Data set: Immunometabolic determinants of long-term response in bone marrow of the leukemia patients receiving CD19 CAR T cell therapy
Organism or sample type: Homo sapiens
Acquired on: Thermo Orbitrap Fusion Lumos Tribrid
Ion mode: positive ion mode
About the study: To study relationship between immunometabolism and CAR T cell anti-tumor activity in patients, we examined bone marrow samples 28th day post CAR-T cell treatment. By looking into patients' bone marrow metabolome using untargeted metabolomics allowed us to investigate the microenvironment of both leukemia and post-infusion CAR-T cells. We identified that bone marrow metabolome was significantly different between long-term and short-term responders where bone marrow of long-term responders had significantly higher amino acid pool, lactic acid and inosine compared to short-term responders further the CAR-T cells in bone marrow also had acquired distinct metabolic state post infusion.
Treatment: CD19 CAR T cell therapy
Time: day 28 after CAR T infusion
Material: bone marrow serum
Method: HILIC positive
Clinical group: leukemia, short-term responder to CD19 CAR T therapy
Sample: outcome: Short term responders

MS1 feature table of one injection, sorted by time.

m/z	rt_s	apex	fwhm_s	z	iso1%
128.0818	231	3.4e5	11	-	-
191.0703	231	2.1e5	22	-	-
88.0756	232	1.0e6	3	-	-
114.0661	232	8.3e5	4	-	-
746.5683	232	3.6e5	15	-	-
126.1107	232	2.8e5	76	-	-
381.1710	232	2.1e5	6	-	-
745.5568	232	1.9e5	12	-	-
130.0863	232	1.9e5	42	-	-
277.1546	232	1.7e5	22	-	-
391.1670	232	1.6e5	24	-	-
151.0614	233	1.3e6	17	-	-
225.1347	233	2.1e5	19	-	-
379.1743	234	2.0e5	16	-	-
485.2574	234	1.7e5	37	-	-
227.2006	234	1.6e5	23	-	-
171.1492	234	8.6e5	200	-	-
158.1175	234	3.6e5	15	-	-
139.0502	234	3.4e5	17	-	-
750.5426	234	2.6e5	21	-	-
752.5582	234	2.4e5	12	-	-
398.3265	234	2.0e5	50	-	-
125.0709	235	8.8e5	33	-	-
100.0756	235	5.0e5	37	-	-
302.3054	235	2.0e5	12	-	-
506.2751	235	1.9e5	9	-	-
338.1576	235	2.8e5	16	-	-
238.1439	236	9.9e5	153	-	-
97.0760	236	7.9e5	24	-	-
104.9923	236	6.1e5	4	-	-
158.9640	236	4.4e5	3	-	-
268.9986	236	3.3e5	6	-	-
401.3455	236	1.9e5	51	-	-
150.0994	236	1.9e5	28	-	-
310.2014	236	1.6e5	27	-	-
178.2886	236	1.1e6	3	-	-
744.5534	236	4.2e5	14	-	-
212.1645	236	2.2e5	35	-	-
227.1836	236	1.7e5	37	-	-
748.5276	236	1.6e5	12	-	-
